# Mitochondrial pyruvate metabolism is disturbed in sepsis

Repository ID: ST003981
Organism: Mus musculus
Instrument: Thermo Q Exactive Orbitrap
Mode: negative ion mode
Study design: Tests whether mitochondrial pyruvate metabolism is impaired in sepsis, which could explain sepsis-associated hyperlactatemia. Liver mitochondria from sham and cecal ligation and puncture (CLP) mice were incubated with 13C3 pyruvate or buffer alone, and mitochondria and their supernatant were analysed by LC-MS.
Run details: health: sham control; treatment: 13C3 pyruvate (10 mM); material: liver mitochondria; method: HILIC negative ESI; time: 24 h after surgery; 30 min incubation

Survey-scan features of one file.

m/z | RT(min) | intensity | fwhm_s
236.970 | 3.16 | 6.9e6 | 5
208.070 | 3.16 | 1.1e6 | 8
141.017 | 3.18 | 9.7e6 | 5
271.939 | 3.20 | 1.4e6 | 133
236.970 | 3.21 | 6.9e6 | 13
141.017 | 3.24 | 9.4e6 | 7
161.045 | 3.24 | 6.1e6 | 16
212.074 | 3.26 | 1.4e7 | 10
177.968 | 3.28 | 1.3e6 | 154
211.063 | 3.29 | 4.8e5 | 9
212.074 | 3.31 | 1.5e7 | 9
211.063 | 3.37 | 5.0e5 | 9
116.928 | 3.38 | 6.6e6 | 95
236.970 | 3.42 | 6.6e6 | 2
116.928 | 3.42 | 6.1e6 | 2
161.045 | 3.45 | 5.4e6 | 12
119.035 | 3.45 | 2.1e6 | 44
161.045 | 3.51 | 5.4e6 | 3
236.970 | 3.52 | 6.7e6 | 8
174.954 | 3.53 | 4.9e5 | 147
236.970 | 3.61 | 6.6e6 | 4
116.928 | 3.61 | 6.5e6 | 14
141.017 | 3.62 | 1.0e7 | 7
161.045 | 3.62 | 5.6e6 | 13
317.975 | 3.62 | 1.5e6 | 162
117.929 | 3.62 | 8.5e5 | 155
236.970 | 3.65 | 6.3e6 | 3
208.060 | 3.66 | 9.1e5 | 16
316.977 | 3.68 | 8.7e5 | 159
212.074 | 3.77 | 1.5e7 | 3
212.074 | 3.81 | 1.5e7 | 6
116.928 | 3.82 | 7.3e6 | 42
161.045 | 3.82 | 6.0e6 | 7
155.002 | 3.82 | 3.2e6 | 158
220.959 | 3.82 | 7.3e5 | 164
234.975 | 3.84 | 1.4e7 | 2
236.970 | 3.84 | 5.6e6 | 2
119.035 | 3.88 | 2.0e6 | 11
142.020 | 3.88 | 4.9e5 | 154
234.975 | 3.93 | 1.5e7 | 18
